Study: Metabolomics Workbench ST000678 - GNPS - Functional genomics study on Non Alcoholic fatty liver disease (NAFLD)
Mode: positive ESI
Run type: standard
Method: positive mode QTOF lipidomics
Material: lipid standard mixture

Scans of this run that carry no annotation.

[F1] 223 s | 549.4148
peak_mz, Relative
549.4137, 100
489.2488, 65
317.1043, 23
540.9012, 20
204.9804, 9
507.2634, 8
532.3841, 5
133.0862, 5
273.1086, 4
508.2287, 4
89.0609, 4
377.1401, 3
353.2194, 2
460.2318, 2
177.1175, 2
428.9734, 2
414.7611, 2
540.9276, 2
546.2175, 2
532.2784, 2
489.3074, 2
177.1054, 2
271.1167, 1

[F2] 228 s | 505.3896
peak_mz, Relative
505.3861, 100
496.8792, 54
133.0871, 11
362.2218, 8
488.3594, 8
177.1133, 7
89.0612, 7
370.7387, 6
445.2234, 5
265.1650, 5
341.3500, 4
175.0969, 4
221.1333, 3
397.2375, 3
155.0982, 3
488.3838, 3
476.3277, 3
71.0869, 2
470.3622, 2
297.3163, 2
392.2901, 2
353.2058, 2
59.0601, 2
73.0282, 2
167.0340, 2
347.3043, 2
309.2083, 1
131.0755, 1

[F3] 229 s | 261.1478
peak_mz, Relative
98.9757, 100
140.0015, 26
99.9796, 26
160.0350, 25
160.0016, 25
159.0304, 25
201.0607, 23
220.0598, 13
158.9945, 11
140.9984, 11
201.0178, 9
159.0031, 8
180.9833, 6
88.1120, 6
220.0914, 6
219.0614, 4
200.9794, 4
159.9908, 4
159.0496, 4
142.0957, 3
202.1191, 3
157.9772, 2
157.0525, 2
141.0074, 2
141.0403, 2
59.0663, 2

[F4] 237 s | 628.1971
peak_mz, Relative
371.1005, 100
628.1931, 87
355.0693, 75
445.1194, 28
223.0622, 22
281.0513, 18
266.9990, 14
341.0176, 14
429.0857, 14
593.1564, 9
297.0815, 8
611.1709, 7
207.0318, 5
389.1121, 3
241.0734, 3

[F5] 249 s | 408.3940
peak_mz, Relative
149.0231, 100
391.2824, 88
167.0330, 16
279.1584, 12
261.1475, 4
113.1333, 4
71.0868, 3

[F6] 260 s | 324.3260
peak_mz, Relative
324.3246, 100
149.0223, 17
279.1569, 13
205.0863, 4
289.1749, 3
86.0990, 2
282.1877, 1
264.2071, 1
307.1855, 1
279.1001, 1
84.0824, 1
195.1198, 1
115.0772, 1

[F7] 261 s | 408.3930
peak_mz, Relative
391.2815, 100
149.0227, 99
167.0335, 16
279.1575, 15
261.1497, 5
113.1309, 4
408.3947, 3
71.0879, 3

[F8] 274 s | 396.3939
peak_mz, Relative
396.3936, 100
59.0630, 67
295.1923, 13
118.1237, 6
378.2733, 6
379.3083, 5
361.3097, 5
88.1140, 5
118.0897, 4
284.1638, 3
351.3575, 3
336.2943, 2
303.1686, 2
294.9579, 2
354.1680, 2
172.0415, 2
102.1289, 2
151.0228, 2
84.0820, 1

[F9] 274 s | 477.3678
peak_mz, Relative
477.3676, 100
59.0623, 32
460.2845, 6
460.3052, 2
133.0845, 1
301.1406, 1
459.2792, 1
86.0717, 1
442.3149, 1
417.2496, 1
86.0820, 1
315.0105, 1
301.1286, 1
301.1801, 1

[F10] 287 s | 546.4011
peak_mz, Relative
546.4003, 100
529.3683, 28
403.2292, 7
291.2244, 3
209.1124, 3
247.1953, 3
89.0610, 3
165.0940, 2
121.0617, 2
301.1541, 2
291.2424, 2
88.1082, 2
133.0846, 2
59.0621, 1
177.1090, 1
529.4067, 1
413.2793, 1
135.0813, 1
133.0939, 1

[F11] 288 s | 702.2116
peak_mz, Relative
702.2116, 100
371.0986, 46
355.0697, 39
445.1184, 33
429.0865, 29
341.0137, 18
281.0536, 13
223.0605, 10
266.9985, 8
667.1740, 7
297.0801, 6
315.0947, 4
667.1984, 3
519.1481, 2
207.0296, 2
685.1866, 2
503.1060, 2
519.1215, 1
651.1463, 1
463.1322, 1
149.0455, 1
147.0658, 1

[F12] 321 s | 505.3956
peak_mz, Relative
505.3947, 100
59.0625, 18
496.8836, 4
392.2894, 3
177.1120, 2
174.1255, 1
115.0840, 1
149.0209, 1
133.0825, 1
115.1219, 1

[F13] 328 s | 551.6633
peak_mz, Relative
551.6658, 100
59.0619, 12
491.2699, 11
469.3199, 7
476.2241, 5
492.5898, 3
469.3354, 3
227.1917, 3
222.9136, 2
439.1951, 2
228.1052, 1
222.8008, 1
149.0179, 1
491.3861, 1
395.2468, 1

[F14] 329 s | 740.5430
peak_mz, Relative
740.5450, 100
350.3442, 13
88.1135, 8
723.4505, 7
723.3925, 5
414.2738, 4
680.6992, 3
680.2930, 3
723.4929, 2
723.5336, 2
660.7128, 2
413.2568, 2
350.1808, 2
554.7832, 1
89.0658, 1
294.2139, 1
678.7876, 1

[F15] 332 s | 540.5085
peak_mz, Relative
540.5089, 100
523.4116, 24
59.0624, 15
88.1140, 6
191.1067, 4
452.4053, 4
165.0902, 3
496.3079, 3
253.1063, 3
480.2636, 2
464.4460, 2
523.4828, 2
262.1094, 2
329.3229, 2
209.1161, 2
89.1134, 2
463.3603, 2
505.3869, 1
261.1053, 1
261.1162, 1
479.4067, 1
453.4206, 1
538.5034, 1
523.1066, 1
461.3881, 1
149.0950, 1
411.2198, 1
372.9787, 1

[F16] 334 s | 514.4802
peak_mz, Relative
514.4841, 100
88.1134, 66
413.2639, 38
497.3939, 21
479.4164, 9
113.0698, 7
301.1325, 6
497.2798, 6
497.4363, 6
456.3635, 5
219.1710, 5
88.0757, 5
496.3408, 4
455.3013, 4
454.1877, 4
57.0712, 2

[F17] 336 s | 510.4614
peak_mz, Relative
510.4598, 100
469.3247, 18
59.0626, 16
493.4073, 9
493.4468, 3
452.4082, 2
184.0710, 2
223.0919, 2
302.2684, 1
475.3391, 1
409.2686, 1

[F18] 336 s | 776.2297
peak_mz, Relative
776.2296, 100
371.1013, 25
355.0688, 24
445.1194, 17
503.1059, 15
281.0482, 12
341.0108, 11
741.1868, 8
429.0970, 7
429.0778, 7
223.0686, 5
266.9993, 4
519.1395, 3
355.0965, 2
415.0229, 2
221.0789, 2
297.0830, 2
725.1411, 2
741.2009, 1
389.1284, 1
741.2303, 1
716.0273, 1
627.9144, 1
297.0728, 1
415.0495, 1
147.0639, 1
389.0977, 1
207.0315, 1

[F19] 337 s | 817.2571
peak_mz, Relative
817.2682, 100
755.4910, 5
59.0612, 3
799.1005, 2
59.0730, 1

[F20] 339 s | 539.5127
peak_mz, Relative
539.5103, 100
88.1133, 28
261.1108, 14
495.3100, 8
59.0634, 8
452.4117, 6
522.4081, 5
479.2680, 3
452.3955, 1
481.2590, 1
149.1116, 1

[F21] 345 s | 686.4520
peak_mz, Relative
391.2852, 100
279.1584, 35
149.0231, 32
205.0857, 9
167.0320, 8
686.4476, 7
261.1473, 5
408.3058, 5
355.0665, 2
113.1326, 2

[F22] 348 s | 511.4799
peak_mz, Relative
511.4760, 100
88.1133, 26
476.2378, 23
293.1958, 22
494.2475, 11
59.0640, 8
325.2088, 7
451.0573, 5
377.2104, 4
293.1803, 4

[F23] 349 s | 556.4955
peak_mz, Relative
556.4919, 100
88.1128, 40
371.2300, 16
539.3785, 8
539.4310, 6
539.4041, 6
500.2270, 3
371.2090, 3
133.0859, 2
327.1956, 2

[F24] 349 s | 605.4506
peak_mz, Relative
605.4572, 100
545.3393, 25
397.1844, 2
59.0617, 2
215.1190, 1

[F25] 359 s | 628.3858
peak_mz, Relative
611.3638, 100
499.2381, 27
555.2995, 25
443.1747, 5
628.3845, 4

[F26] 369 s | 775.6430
peak_mz, Relative
717.5884, 100
184.0727, 19
775.6414, 18

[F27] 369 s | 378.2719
peak_mz, Relative
378.2749, 100
369.2661, 34
100.1135, 13
264.2635, 10
222.0163, 8
162.9433, 8
162.9523, 7
284.9747, 5
308.2115, 4
257.9724, 2
246.1440, 2
93.0718, 1
343.0956, 1
95.0904, 1

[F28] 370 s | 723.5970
peak_mz, Relative
723.5912, 100
664.5236, 21
540.5336, 11
721.2867, 2
510.5085, 1
706.4888, 1
86.0978, 1
510.5350, 1

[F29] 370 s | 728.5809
peak_mz, Relative
717.5872, 100
728.5728, 34
680.5021, 27
556.5063, 22
184.0719, 21

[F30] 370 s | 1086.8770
peak_mz, Relative
717.5890, 100
1086.8654, 62
739.5718, 62
740.5712, 9
184.0726, 9
680.4907, 5
718.5964, 4
556.5253, 3
556.4973, 3

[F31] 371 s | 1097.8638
peak_mz, Relative
739.5717, 100
1097.8613, 62
680.4984, 14
740.5715, 7
556.5012, 5

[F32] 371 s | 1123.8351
peak_mz, Relative
1123.8306, 100
739.5711, 52
680.5078, 20
740.5942, 8
739.5276, 2
723.5875, 2
740.5447, 2
681.4892, 2
556.5184, 2

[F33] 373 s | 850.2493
peak_mz, Relative
850.2469, 100
355.0701, 24
371.1007, 18
445.1174, 12
815.2109, 12
429.0891, 9
341.0166, 6
281.0515, 5
503.1037, 4
266.9973, 3
519.1424, 3
223.0639, 2
297.0829, 2
577.1193, 2
739.5818, 1
221.0831, 1
415.0342, 1
207.0318, 1
389.1095, 1
593.1528, 1
463.1265, 1
147.0657, 1

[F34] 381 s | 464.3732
peak_mz, Relative
464.3741, 100
74.0978, 47
354.3743, 6
447.3421, 5
417.3257, 3
149.0195, 3
447.4131, 3
419.3193, 3
447.1372, 2
429.3702, 2
436.4551, 2
429.0778, 1
405.0838, 1
171.1402, 1
88.1174, 1
88.1091, 1
165.0422, 1
447.3601, 1
381.2798, 1
343.0107, 1
186.1249, 1

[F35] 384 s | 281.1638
peak_mz, Relative
151.0279, 100
150.0263, 81
149.0229, 58
281.1637, 30
207.0911, 23
206.0908, 10
205.0845, 5
122.0329, 3
121.0280, 3
123.0325, 3

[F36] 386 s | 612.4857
peak_mz, Relative
549.4495, 100
183.1363, 43
539.3863, 27
251.0925, 21
521.3889, 14
556.2883, 14
465.3834, 14
195.0982, 12
269.0967, 12
465.4121, 10
279.1550, 10
567.4708, 9
477.4070, 9
207.0938, 7
223.0986, 7
500.2358, 7
577.4327, 5
567.4473, 5
57.0703, 4
223.0824, 4
487.0514, 4
457.0100, 4
419.3839, 4
269.1084, 3
225.1182, 3
149.0906, 2
59.0642, 2

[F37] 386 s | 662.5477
peak_mz, Relative
662.5435, 100
59.0620, 7
645.3728, 6
585.3280, 5
302.1519, 4

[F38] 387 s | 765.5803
peak_mz, Relative
580.5369, 100
579.5330, 13

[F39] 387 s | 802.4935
peak_mz, Relative
802.4987, 100
579.5279, 33
715.4590, 26
532.2329, 25
445.2030, 16
715.4380, 11
715.4146, 2
223.9630, 2
715.5135, 1

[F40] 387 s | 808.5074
peak_mz, Relative
808.5009, 100
721.4755, 36
750.4772, 5
184.0677, 4
184.0780, 3
773.6045, 3

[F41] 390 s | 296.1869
peak_mz, Relative
149.0232, 100
279.1596, 25
205.0867, 21
121.0291, 3

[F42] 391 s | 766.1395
peak_mz, Relative
580.5322, 100
581.5372, 50
579.5255, 23
579.5502, 8
341.2890, 4

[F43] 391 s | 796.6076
peak_mz, Relative
579.5294, 100
327.2908, 3

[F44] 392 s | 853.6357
peak_mz, Relative
853.6292, 100
795.5026, 20
579.5294, 15
793.5026, 13
793.4746, 11
580.5605, 11
103.0887, 7
272.9767, 6
274.9829, 5
818.6441, 5
795.5436, 5
790.5037, 5
580.5256, 5
581.5291, 5
795.4699, 4
793.4371, 4
795.5714, 3
792.4931, 3
327.2906, 2
102.1281, 1

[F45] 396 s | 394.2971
peak_mz, Relative
150.0268, 100
151.0265, 90
149.0234, 59
282.1805, 56
116.1439, 35
152.0338, 16
168.0358, 12
71.0902, 10
359.2437, 6
113.1398, 3

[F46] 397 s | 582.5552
peak_mz, Relative
547.4302, 100
59.0621, 19
523.3866, 18
253.1075, 16
491.3668, 13
303.1522, 11
523.4079, 9
302.1443, 7

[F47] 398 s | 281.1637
peak_mz, Relative
151.0276, 100
150.0269, 69
149.0231, 54
281.1620, 31
207.0909, 26
206.0886, 11
122.0300, 5
123.0340, 2
121.0299, 2
57.0761, 2

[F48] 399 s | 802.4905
peak_mz, Relative
802.4908, 100
715.4574, 50
532.2371, 21
445.1999, 21
223.9659, 2
799.9052, 1

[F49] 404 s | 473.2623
peak_mz, Relative
473.2639, 100
413.2702, 28
59.0624, 13
414.2682, 3
415.2594, 2
415.1775, 1
301.1382, 1
257.1985, 1
332.9223, 1

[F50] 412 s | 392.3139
peak_mz, Relative
149.0227, 100
150.0256, 51
167.0334, 14
280.1619, 9
168.0369, 7
279.1599, 6
71.0872, 3
262.1515, 3
113.1324, 3

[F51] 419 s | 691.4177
peak_mz, Relative
413.2645, 100
691.4173, 35
301.1399, 30
